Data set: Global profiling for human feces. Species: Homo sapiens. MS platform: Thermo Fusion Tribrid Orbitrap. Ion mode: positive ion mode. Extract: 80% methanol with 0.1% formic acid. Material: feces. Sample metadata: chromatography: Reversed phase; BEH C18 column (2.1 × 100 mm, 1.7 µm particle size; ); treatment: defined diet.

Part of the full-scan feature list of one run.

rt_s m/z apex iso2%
228 244.1333 5.1e5 -
228 263.1392 4.8e5 -
228 233.0446 4.7e5 -
228 343.0814 3.8e5 -
228 387.1921 3.1e5 -
228 335.1715 2.4e5 -
228 222.1715 2.3e5 -
228 77.9991 2.2e5 -
228 161.0599 2.1e5 -
228 147.0443 1.9e5 -
228 281.1861 1.9e5 -
228 241.0708 1.3e5 -
228 292.1293 1.3e5 -
228 292.1543 1.2e5 -
228 329.2071 1.2e5 -
228 345.1447 1.1e5 -
228 87.0044 1.0e5 -
229 321.1559 1.8e6 -
229 261.1447 5.6e5 -
229 98.5123 4.4e5 -
229 207.0653 2.5e5 -
229 227.1027 2.4e5 -
229 327.1916 2.3e5 -
229 307.0926 2.1e5 -
229 155.1069 2.1e5 -
229 251.6655 1.7e5 -
229 313.0708 1.4e5 -
229 197.1173 1.4e5 -
229 346.1497 1.3e5 -
229 340.1392 1.2e5 -
229 323.1966 9.3e4 -
231 230.0424 9.1e5 -
231 313.1395 5.1e5 -
231 328.1327 4.7e5 -
231 152.0070 4.0e5 -
231 153.0261 3.9e5 -
231 227.0339 3.6e5 -
231 161.0122 2.4e5 -
231 307.9852 2.2e5 -
231 144.0446 2.1e5 -
231 470.3089 1.8e5 -
231 232.1334 1.1e5 -
231 326.1600 1.1e5 -
231 196.0605 9.5e4 -
232 134.0603 8.0e5 -
232 144.0208 4.5e5 -
232 335.1602 3.6e5 -
232 349.1758 3.0e5 -
232 178.2801 1.9e5 -
232 310.1762 1.1e5 -
232 195.1493 1.1e5 -
232 248.0919 9.6e4 -
233 235.6580 1.4e6 -
233 181.0721 5.5e5 -
233 197.0922 5.3e5 -
233 348.1114 3.1e5 -
233 293.1133 2.6e5 -
233 465.2458 1.3e5 -
233 306.1336 1.3e5 -
233 241.1072 1.2e5 -
233 328.1867 1.2e5 -
233 209.1537 1.1e5 -
233 274.1075 1.1e5 -
233 318.1336 1.0e5 -
233 288.1445 1.0e5 -
233 300.1919 1.0e5 -
233 193.0972 1.0e5 -
233 162.0915 9.2e4 -
234 274.1286 3.5e5 -
234 215.0915 3.0e5 -
234 279.0911 2.6e5 -
234 218.0814 1.4e5 -
234 153.1024 1.4e5 -
234 401.1143 1.1e5 -
235 197.0810 3.3e5 -
235 315.6948 2.6e5 -
235 325.1872 2.2e5 -
235 156.0980 1.9e5 -
235 280.1545 1.9e5 -
235 307.6791 1.9e5 -
235 193.0497 1.6e5 -
235 160.0759 1.6e5 -
235 219.1129 1.5e5 -
235 316.6844 1.4e5 -
236 319.1653 9.6e5 -
236 237.1599 7.2e5 -
236 307.1290 1.9e5 -
236 269.1133 1.7e5 -
236 299.1603 1.5e5 -
236 262.1188 1.1e5 -
236 264.0868 1.1e5 -
238 283.1753 2.2e6 -
238 247.1078 2.1e6 -
238 188.1646 1.7e6 -
238 265.1548 1.5e6 -
238 120.0810 5.9e5 -
238 300.2018 5.2e5 -
238 221.0810 4.5e5 -
238 305.1572 4.4e5 -
238 209.1285 4.1e5 -
